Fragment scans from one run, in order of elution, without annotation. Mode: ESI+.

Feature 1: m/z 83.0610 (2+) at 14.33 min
60.4623  31
83.0608  100
87.9205  33
91.8551  31

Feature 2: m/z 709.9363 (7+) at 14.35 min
56.0503  3
60.0451  4
70.0659  12
84.0451  8
84.0815  28
106.0501  4
129.1024  11
303.3303  7
703.6446  4
709.9308  100

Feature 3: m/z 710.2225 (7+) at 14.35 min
56.0505  3
60.0451  3
70.0658  13
84.0448  6
84.0814  23
86.0969  3
106.0502  3
129.1026  11
303.3225  9
710.2165  100

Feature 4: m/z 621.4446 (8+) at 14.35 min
70.0658  39
84.0815  75
106.0504  26
129.1022  32
619.1909  45
619.3155  39
621.4412  100
694.9244  29
695.0693  84
695.2128  46

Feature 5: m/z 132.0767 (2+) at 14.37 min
62.7808  4
86.0606  5
86.0969  6
90.0555  100
108.3194  4
132.0769  71
133.8395  4

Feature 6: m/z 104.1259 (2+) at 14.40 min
58.0659  11
59.0738  4
60.0815  100

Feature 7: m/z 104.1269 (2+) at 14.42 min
58.0659  11
59.0737  4
60.0816  100

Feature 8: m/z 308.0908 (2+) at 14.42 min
58.9958  18
76.0223  78
84.0451  49
130.0502  24
162.0221  54
179.0487  100
213.3021  22
233.0594  32
303.3266  8
308.0911  50

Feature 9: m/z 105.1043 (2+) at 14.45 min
58.0659  8
59.0693  11
60.0816  72
61.0849  100

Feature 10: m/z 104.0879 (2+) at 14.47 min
58.0659  12
60.0816  100

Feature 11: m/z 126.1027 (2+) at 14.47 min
68.0503  11
97.0764  4
109.0765  100
126.1029  30

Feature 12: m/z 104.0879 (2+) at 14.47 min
58.0659  11
59.0738  4
60.0816  100

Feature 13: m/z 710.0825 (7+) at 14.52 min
56.0503  4
60.0451  5
70.0659  15
84.0451  9
84.0815  26
102.0554  3
106.0503  4
129.1026  14
303.3165  8
710.0734  100

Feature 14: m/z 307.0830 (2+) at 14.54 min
76.0224  11
76.0401  22
84.0451  100
130.0502  76
177.0329  14
231.0435  19
235.0211  11
275.5677  11
307.0838  12
355.0744  28

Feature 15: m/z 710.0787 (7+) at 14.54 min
60.0452  5
70.0659  13
84.0451  10
84.0813  29
86.0969  4
106.0509  3
129.1026  10
303.3417  10
700.1252  4
710.0742  100

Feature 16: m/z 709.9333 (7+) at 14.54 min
60.0453  4
70.0659  13
84.0450  8
84.0814  27
106.0506  4
129.1024  10
303.3400  8
700.1628  4
703.4993  4
709.9322  100

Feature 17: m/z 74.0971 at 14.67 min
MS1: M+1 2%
66.9825  1
74.0972  100

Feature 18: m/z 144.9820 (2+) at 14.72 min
61.9879  4
62.9298  62
65.2704  3
69.1530  3
84.4735  3
97.3916  4
103.9563  4
121.9665  100
135.0305  3
144.9819  9

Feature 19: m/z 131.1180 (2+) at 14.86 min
51.2910  4
52.3612  4
57.7539  4
72.0452  18
72.0814  74
73.8247  4
81.4309  4
114.0917  100
131.1182  13

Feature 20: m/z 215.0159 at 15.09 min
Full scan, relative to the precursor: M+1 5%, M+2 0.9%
50.4259  2
54.7869  2
78.2664  2
141.4096  2
186.9391  2
215.0163  100

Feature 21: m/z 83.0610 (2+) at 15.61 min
55.0550  49
83.0608  100

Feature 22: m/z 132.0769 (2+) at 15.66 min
66.2732  4
73.5694  4
74.0602  4
90.0556  100
100.5301  6
126.8569  4
126.8675  4
132.0770  70
147.5722  4

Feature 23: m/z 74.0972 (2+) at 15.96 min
56.0507  1
57.0707  2
59.1473  1
66.8678  1
69.7877  1
74.0972  100
84.0706  1
90.4455  1
93.9222  1

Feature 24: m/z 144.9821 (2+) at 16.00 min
62.9299  62
69.8119  4
71.2249  3
79.4288  4
103.9562  4
121.9665  100
144.9824  4
157.0739  4

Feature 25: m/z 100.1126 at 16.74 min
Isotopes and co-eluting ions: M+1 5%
55.0550  73
83.0862  100
100.1126  21

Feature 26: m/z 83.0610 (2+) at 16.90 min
54.8965  22
55.0550  100
69.8121  23
83.0612  48
86.5479  19
97.6226  22

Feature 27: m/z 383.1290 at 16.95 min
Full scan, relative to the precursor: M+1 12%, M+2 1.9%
62.0608  100
84.0452  8
212.0552  3
240.0500  5
258.0610  7
276.0717  4
286.0560  4
304.0661  9
322.0771  33

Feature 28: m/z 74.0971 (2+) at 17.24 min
57.0706  2
62.6344  1
74.0971  100
78.2662  1
78.5870  1

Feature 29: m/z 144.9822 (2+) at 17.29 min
54.8933  3
61.6514  4
62.9298  53
68.3348  4
76.4213  3
84.0691  3
121.9664  100
133.8368  4
144.9820  8
146.5063  3

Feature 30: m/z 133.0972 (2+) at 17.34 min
69.5575  3
70.0659  100
74.9248  4
88.3575  3
115.0869  7
115.4094  4
116.0712  34

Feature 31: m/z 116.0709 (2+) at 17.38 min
70.0659  100
116.0711  16

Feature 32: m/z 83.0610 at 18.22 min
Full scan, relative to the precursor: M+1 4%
55.0551  72
68.4650  35
77.6245  34
83.0609  100

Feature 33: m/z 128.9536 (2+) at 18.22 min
51.6430  5
51.8176  4
58.9043  5
59.4002  5
62.9825  24
70.0651  5
75.6912  5
128.9537  100
133.8398  8

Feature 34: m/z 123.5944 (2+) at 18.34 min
58.0659  48
59.0737  26
67.0549  22
78.0633  100
97.0525  29
117.1025  57
183.1496  70
216.6832  16
216.7088  40
229.1552  79

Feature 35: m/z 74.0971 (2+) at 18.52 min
57.0706  2
74.0971  100

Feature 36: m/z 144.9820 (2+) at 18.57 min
51.2911  3
55.5422  3
56.5484  4
62.9297  56
73.2293  3
89.7571  3
121.9663  100
139.9922  3
140.7484  3
144.9822  8

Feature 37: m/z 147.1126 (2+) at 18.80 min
53.4330  3
56.0501  5
57.8064  4
64.9852  3
71.0666  4
84.0814  100
121.2161  4
130.0866  28
147.1132  5
157.0793  4

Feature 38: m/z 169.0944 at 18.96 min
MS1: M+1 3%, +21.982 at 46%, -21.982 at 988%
70.0439  8
73.4382  8
90.3054  7
97.1656  7
99.6670  8
143.8919  8
155.5807  7
169.0951  100

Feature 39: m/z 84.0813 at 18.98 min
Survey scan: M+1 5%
55.0551  4
56.0502  25
60.0036  1
67.0549  4
84.0814  100

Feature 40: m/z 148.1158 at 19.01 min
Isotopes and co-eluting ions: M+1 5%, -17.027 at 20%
84.0815  30
85.0847  100
110.9279  5
131.0901  31
148.1172  6

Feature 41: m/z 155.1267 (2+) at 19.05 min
60.0575  5
90.0952  100
137.1035  38
155.1269  6

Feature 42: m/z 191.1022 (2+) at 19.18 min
56.0501  6
84.0814  100
129.1023  5
130.0864  63
147.1128  21
191.1018  7

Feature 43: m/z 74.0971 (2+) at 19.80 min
52.3951  1
57.0707  2
68.9917  1
74.0971  100
88.3616  1

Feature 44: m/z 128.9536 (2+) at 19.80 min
59.2376  6
62.9825  34
68.0002  5
73.3994  6
73.8152  5
115.4085  7
128.9538  100

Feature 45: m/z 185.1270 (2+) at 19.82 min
64.0508  45
75.0763  100
77.0918  3
122.0847  35
138.1055  10
167.1032  14
167.1165  4
185.1273  88

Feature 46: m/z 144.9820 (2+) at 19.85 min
51.2922  4
62.9298  50
88.3590  4
100.5325  4
105.8394  4
115.4077  5
121.9664  100
144.9824  7

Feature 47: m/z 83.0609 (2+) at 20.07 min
54.4107  56
55.0550  74
55.6809  58
59.0852  68
68.6192  74
80.6482  63
83.0612  100
86.5383  61
95.0274  57
95.9490  62

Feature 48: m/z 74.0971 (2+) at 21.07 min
51.2733  1
57.0457  1
57.0706  1
58.1718  1
59.1398  1
74.0971  100

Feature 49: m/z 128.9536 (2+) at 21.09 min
54.3664  4
61.9747  5
62.9826  28
64.7007  5
67.5516  5
78.2672  5
85.8214  5
115.4090  4
128.9537  100

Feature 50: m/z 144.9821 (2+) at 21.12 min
62.4926  3
62.9298  56
103.9564  4
121.9664  100
142.3763  3
144.9826  8
161.4278  4

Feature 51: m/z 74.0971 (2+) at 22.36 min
54.3916  1
55.0556  1
57.0706  3
67.0641  1
68.4157  1
74.0971  100
91.6186  1

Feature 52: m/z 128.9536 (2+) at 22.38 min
52.2187  5
62.9825  31
88.9931  4
100.5305  4
128.9536  100

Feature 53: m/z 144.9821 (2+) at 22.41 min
62.3415  4
62.6610  3
62.9298  53
69.4697  3
74.9036  3
77.8879  3
93.4682  4
121.9664  100
144.9823  8
157.0050  4

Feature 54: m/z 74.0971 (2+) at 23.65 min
57.0456  2
57.0706  2
62.6366  1
66.0937  1
69.4953  1
74.0971  100
84.3460  1
86.0832  1
88.2343  1

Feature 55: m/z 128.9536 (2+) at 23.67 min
61.9746  3
62.9825  32
79.6273  2
102.2498  2
105.8779  2
108.3342  2
128.9537  100

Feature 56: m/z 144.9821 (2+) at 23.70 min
57.0220  4
62.9298  53
70.0242  4
121.9664  100
163.1951  3

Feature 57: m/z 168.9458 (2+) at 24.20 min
62.9824  5
128.9536  100

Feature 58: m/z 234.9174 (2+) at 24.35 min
62.9825  4
128.9536  100

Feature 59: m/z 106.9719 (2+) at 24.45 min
62.9825  100
92.0747  39
115.4019  41

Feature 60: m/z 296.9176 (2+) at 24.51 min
62.9827  6
128.9536  100
133.8386  3
186.9325  3
213.8923  10
213.9184  16
226.2004  4
234.9177  63
252.9279  8
279.2447  3

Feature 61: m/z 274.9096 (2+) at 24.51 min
62.9824  4
128.9536  100
213.8970  4
234.9176  9
274.9102  10

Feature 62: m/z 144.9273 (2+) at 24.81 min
62.9298  53
72.2343  4
81.9288  5
87.0715  4
100.5293  4
114.0570  4
121.9664  100
124.7791  4
127.6287  5
144.9276  41

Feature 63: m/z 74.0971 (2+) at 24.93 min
53.8204  1
57.0456  2
57.0706  2
74.0971  100
90.9169  1

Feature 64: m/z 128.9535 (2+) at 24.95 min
61.9747  5
62.9544  3
62.9825  33
117.7841  4
128.9536  100

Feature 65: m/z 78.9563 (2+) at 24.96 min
51.9127  12
60.9625  13
78.9562  100
98.0411  11

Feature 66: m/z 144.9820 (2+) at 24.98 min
51.2220  4
51.2735  5
62.9297  58
66.9101  4
121.9663  100
144.9813  7

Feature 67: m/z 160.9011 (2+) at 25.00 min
58.1490  2
154.2646  2
160.9015  100

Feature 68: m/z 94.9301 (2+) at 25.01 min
51.7538  4
57.8408  5
94.9301  100
98.3208  5
100.5745  5

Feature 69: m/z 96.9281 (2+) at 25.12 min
50.9797  5
51.0109  5
88.3537  5
89.0091  4
96.9283  100
111.7061  5

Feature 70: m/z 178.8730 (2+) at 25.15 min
78.3807  1
82.8559  1
95.4274  1
115.3447  1
131.1922  1
178.8734  100
196.7533  1

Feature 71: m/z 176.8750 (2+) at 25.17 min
176.8752  100

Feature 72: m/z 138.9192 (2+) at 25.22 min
55.3506  70
57.7521  66
76.0042  70
85.1561  65
89.9863  60
115.4004  100
157.0783  83

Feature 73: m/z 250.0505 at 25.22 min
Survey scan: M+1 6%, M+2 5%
160.9670  49
207.1668  3
250.0511  100

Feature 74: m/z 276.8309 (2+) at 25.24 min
176.8753  100
213.8591  10

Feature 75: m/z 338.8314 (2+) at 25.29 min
88.3548  4
130.8638  3
176.8752  100
198.6692  4
205.2462  3
214.8816  29
232.8411  26
267.2943  4
301.2427  3
353.4334  5

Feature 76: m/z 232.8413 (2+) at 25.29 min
176.8752  100
214.8707  4

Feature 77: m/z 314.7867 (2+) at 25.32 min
176.8752  100

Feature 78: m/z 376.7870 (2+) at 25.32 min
176.8752  100
212.3908  25
303.3495  3
314.7877  43

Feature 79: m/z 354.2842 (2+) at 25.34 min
57.0706  3
59.0499  20
87.0444  7
103.0757  100
119.0701  3
175.1331  21
212.6575  31
354.2852  13

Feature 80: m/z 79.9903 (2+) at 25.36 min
88.2876  100

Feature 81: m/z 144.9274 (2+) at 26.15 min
52.9777  4
61.8442  4
62.9298  59
81.1501  5
88.3565  5
115.4061  5
121.9664  100
144.9274  39

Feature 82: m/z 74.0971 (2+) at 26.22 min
53.8128  1
53.8593  1
57.0707  2
68.5460  1
74.0971  100
89.4202  1

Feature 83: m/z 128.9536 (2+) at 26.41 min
51.7280  4
62.9825  26
66.4226  5
128.9537  100
133.9142  5

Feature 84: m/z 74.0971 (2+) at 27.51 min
51.2907  1
57.0705  2
63.9505  1
69.3794  1
69.8127  1
74.0971  100

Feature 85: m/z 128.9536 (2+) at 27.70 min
62.9826  30
72.9489  4
74.1871  4
107.7518  4
115.4041  6
125.7833  4
128.9537  100
137.8994  4

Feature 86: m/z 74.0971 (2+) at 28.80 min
57.0705  1
74.0971  100

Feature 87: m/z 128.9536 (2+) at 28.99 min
62.9824  29
67.0720  5
78.2684  5
83.9303  4
98.9276  5
128.9537  100

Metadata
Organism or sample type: Mus musculus
MS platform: Thermo Q Exactive HF hybrid Orbitrap
Extract: 80% methanol
Strain: C57BL/6J
Method: HILIC; SeQuant ZIC-pHILIC (150 x 2.1mm, 5um)
Health: hyperglycemia-associated retinopathy (phase I ROP model)
Time: postnatal day 10
Material: Retina
Treatment: streptozotocin 50 mg/kg/day i.p. P1-P9
Title: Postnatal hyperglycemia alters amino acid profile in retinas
